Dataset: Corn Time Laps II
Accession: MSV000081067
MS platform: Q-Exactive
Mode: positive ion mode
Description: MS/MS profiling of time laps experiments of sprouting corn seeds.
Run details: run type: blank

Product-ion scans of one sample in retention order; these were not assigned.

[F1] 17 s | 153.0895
[82.0525, 20];
[83.0605, 39];
[94.0525, 75];
[110.0713, 999];
[111.0795, 62];
[126.0424, 106];
[153.0897, 37]

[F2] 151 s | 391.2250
[149.0233, 396];
[167.0341, 33];
[177.0883, 962];
[207.0988, 580];
[253.1407, 21];
[283.1507, 199];
[391.2300, 999]

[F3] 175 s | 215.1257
[84.9599, 61];
[88.0875, 29];
[139.0724, 152];
[176.9382, 110];
[204.9336, 46];
[215.1256, 999]

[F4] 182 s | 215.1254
[139.0728, 168];
[176.9386, 113];
[196.2327, 28];
[215.1256, 999]

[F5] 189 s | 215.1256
[84.9598, 67];
[123.0804, 169];
[139.0728, 176];
[151.0732, 31];
[158.9277, 42];
[176.9372, 51];
[194.9503, 34];
[204.0090, 30];
[215.1255, 999]

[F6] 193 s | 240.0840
[87.0441, 784];
[97.0826, 28];
[158.0813, 440];
[172.0969, 999];
[186.2333, 31];
[240.0845, 157]

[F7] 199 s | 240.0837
[86.0601, 39];
[87.0441, 760];
[158.0812, 284];
[172.0968, 999];
[208.1337, 38];
[240.0848, 158]

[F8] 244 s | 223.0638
[91.0574, 76];
[207.0325, 108];
[209.0118, 77];
[223.0633, 999]

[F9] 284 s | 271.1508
[102.0049, 44];
[130.1535, 42];
[165.0883, 999];
[195.0982, 306];
[198.0524, 45];
[271.1506, 969]

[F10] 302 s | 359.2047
[177.0883, 999];
[207.0992, 325];
[359.2100, 28]

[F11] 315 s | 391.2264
[95.0854, 21];
[98.9842, 112];
[135.1165, 28];
[149.0233, 555];
[155.0103, 179];
[167.0335, 36];
[177.0883, 999];
[207.0990, 612];
[253.1407, 36];
[283.1501, 184];
[301.1625, 24];
[391.2303, 738]

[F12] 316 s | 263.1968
[87.0687, 55];
[97.9405, 43];
[115.8927, 50];
[158.0814, 371];
[172.0964, 66];
[263.1978, 999]

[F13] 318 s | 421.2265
[80.9479, 38];
[90.9765, 39];
[141.0878, 12];
[146.9818, 120];
[158.9641, 30];
[177.0885, 76];
[203.0439, 11];
[207.0987, 43];
[216.9226, 14];
[221.0552, 32];
[226.9511, 11];
[283.1497, 24];
[321.1425, 109];
[421.2231, 999]

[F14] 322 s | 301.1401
[113.0596, 262];
[123.0808, 27];
[266.2217, 30];
[301.1395, 999]

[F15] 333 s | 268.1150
[87.0441, 476];
[90.9767, 101];
[101.0597, 648];
[172.0968, 725];
[186.1124, 999];
[194.0794, 40];
[208.0945, 46];
[268.1159, 228]

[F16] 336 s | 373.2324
[90.9766, 632];
[91.0575, 73];
[95.0855, 29];
[285.0100, 31];
[310.2817, 96];
[327.2267, 999];
[330.9603, 28];
[373.2322, 312]

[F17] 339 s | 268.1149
[87.0441, 475];
[90.9765, 34];
[98.9837, 31];
[101.0597, 593];
[172.0968, 729];
[186.1124, 999];
[194.0784, 27];
[208.0945, 33];
[268.1156, 276]

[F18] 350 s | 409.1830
[89.0421, 48];
[116.0528, 747];
[128.1432, 23];
[130.0686, 21];
[172.1154, 999];
[204.0875, 238]

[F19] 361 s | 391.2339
[87.0442, 223];
[134.0692, 26];
[149.0233, 132];
[151.8651, 27];
[158.0825, 35];
[177.0883, 999];
[177.9359, 30];
[179.0740, 30];
[188.0921, 134];
[207.0992, 519];
[283.1506, 191];
[333.2492, 29];
[344.9761, 237];
[391.2322, 772]

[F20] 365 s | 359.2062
[87.0439, 31];
[177.0884, 999];
[207.0989, 405]

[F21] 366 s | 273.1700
[150.1021, 51];
[236.1503, 34];
[273.1667, 999]

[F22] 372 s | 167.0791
[87.0440, 182];
[88.0476, 118];
[124.0867, 213];
[125.0831, 216];
[125.0898, 250];
[167.0797, 999]

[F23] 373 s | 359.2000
[75.9041, 22];
[87.0444, 33];
[177.0883, 999];
[207.0990, 395];
[297.0564, 24];
[314.9930, 28]

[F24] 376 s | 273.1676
[107.9258, 24];
[112.8505, 25];
[150.1027, 39];
[263.2617, 27];
[273.1671, 999]

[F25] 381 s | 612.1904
[91.0573, 999];
[167.0556, 56];
[223.0643, 96];
[268.9786, 49];
[285.0100, 250];
[299.0612, 298];
[355.0695, 291];
[359.0285, 162];
[402.9643, 114];
[404.9795, 222];
[432.9922, 157];
[446.9723, 310];
[460.9497, 106];
[464.9819, 90]

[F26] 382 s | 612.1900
[91.0573, 999];
[223.0643, 57];
[268.9763, 48];
[285.0091, 123];
[299.0616, 140];
[355.0701, 109];
[359.0256, 41];
[390.9631, 97];
[402.9628, 107];
[404.9778, 266];
[432.9921, 139];
[446.9719, 420];
[460.9523, 124];
[464.9828, 139]

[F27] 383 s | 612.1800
[91.0574, 999];
[216.1847, 39];
[283.2851, 36];
[311.3135, 35];
[359.0327, 37];
[388.9478, 42];
[390.9659, 54];
[402.9643, 56];
[404.9799, 235];
[432.9922, 187];
[446.9745, 459];
[460.9523, 51];
[464.9827, 75];
[478.9634, 56]

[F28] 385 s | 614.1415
[91.0574, 666];
[328.9809, 305];
[344.9778, 205];
[386.9712, 133];
[388.9491, 133];
[402.9659, 265];
[404.9792, 999];
[432.9201, 137];
[446.9328, 234];
[446.9763, 216];
[450.9324, 125];
[460.9537, 313];
[464.9398, 280];
[478.9627, 176]

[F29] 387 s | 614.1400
[91.0573, 631];
[268.9787, 185];
[328.9803, 394];
[330.9959, 86];
[344.9765, 253];
[386.9686, 92];
[390.9608, 84];
[402.9637, 341];
[404.9788, 999];
[446.9308, 255];
[446.9787, 195];
[460.9510, 300];
[464.9397, 101];
[478.9622, 90]

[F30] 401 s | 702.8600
[90.9767, 381];
[158.9642, 527];
[226.9516, 999];
[294.9381, 50];
[362.9258, 221];
[508.2831, 29];
[613.4681, 33];
[617.6189, 26]

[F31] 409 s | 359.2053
[147.8934, 30];
[177.0883, 999];
[207.0988, 322];
[359.2100, 82]

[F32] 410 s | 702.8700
[90.9765, 357];
[98.0932, 24];
[141.9376, 25];
[158.9639, 468];
[226.9515, 999];
[294.9380, 35];
[362.9247, 176];
[430.9114, 27]

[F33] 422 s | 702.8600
[90.9765, 384];
[158.9640, 497];
[226.9515, 999];
[294.9375, 36];
[362.9276, 149];
[430.9111, 28]

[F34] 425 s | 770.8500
[90.9766, 343];
[143.8730, 33];
[158.9641, 462];
[171.0950, 30];
[194.1209, 29];
[214.2680, 36];
[226.9514, 999];
[326.3369, 36];
[362.9272, 231];
[430.9119, 50];
[454.4529, 32]

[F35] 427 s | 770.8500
[90.9767, 430];
[158.9641, 488];
[168.0098, 27];
[226.9516, 999];
[362.9293, 198];
[430.9126, 61];
[486.7534, 33];
[642.9893, 35];
[671.1429, 32]

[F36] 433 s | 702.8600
[90.9766, 432];
[158.9643, 550];
[226.9517, 999];
[233.2767, 20];
[294.9382, 22];
[362.9269, 199];
[430.9151, 63];
[592.0286, 22];
[624.4958, 25]

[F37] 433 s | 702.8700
[90.9766, 400];
[158.9640, 496];
[226.9517, 999];
[294.9375, 33];
[362.9274, 195];
[430.9134, 64]

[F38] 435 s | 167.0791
[87.0443, 101];
[88.0475, 85];
[124.0867, 117];
[125.0825, 143];
[125.0905, 159];
[167.0794, 999]

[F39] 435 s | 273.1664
[150.1029, 96];
[171.8232, 24];
[200.1885, 26];
[236.1930, 22];
[273.1671, 999]

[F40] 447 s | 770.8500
[90.9766, 355];
[125.8641, 24];
[158.9641, 547];
[171.9382, 21];
[226.9516, 999];
[362.9264, 183];
[396.7695, 27];
[430.9124, 54];
[591.2758, 29];
[684.4551, 29];
[731.9504, 36]

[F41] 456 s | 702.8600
[90.9767, 461];
[158.9643, 600];
[226.9517, 999];
[294.9401, 62];
[362.9275, 210];
[430.9128, 26]

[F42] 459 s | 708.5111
[327.0774, 105];
[383.1405, 283];
[439.2032, 527];
[495.2657, 999];
[551.3270, 450];
[607.3929, 557];
[609.4065, 21];
[663.4539, 447]

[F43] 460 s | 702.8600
[90.9767, 367];
[158.9642, 501];
[226.9517, 999];
[294.9387, 42];
[362.9273, 189];
[430.9141, 62]

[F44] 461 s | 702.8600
[90.9767, 383];
[158.9642, 551];
[226.9517, 999];
[294.9378, 54];
[362.9265, 196];
[430.9136, 47]

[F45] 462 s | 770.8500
[90.9767, 397];
[158.9642, 509];
[226.9517, 999];
[294.9386, 36];
[362.9265, 213];
[430.9134, 81]

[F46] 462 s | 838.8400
[90.9766, 370];
[158.9642, 537];
[226.9517, 999];
[294.9379, 33];
[362.9270, 222];
[430.9141, 174];
[498.9014, 28]

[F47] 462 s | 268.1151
[87.0441, 186];
[90.9767, 999];
[101.0598, 191];
[158.9641, 242];
[172.0969, 223];
[186.1126, 349];
[268.1146, 75]

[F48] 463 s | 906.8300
[90.9766, 290];
[158.9642, 423];
[226.9516, 999];
[294.9387, 45];
[362.9265, 250];
[430.9138, 202];
[498.9032, 28]

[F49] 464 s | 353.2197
[83.0604, 29];
[124.0870, 150];
[148.0870, 180];
[230.1402, 999]
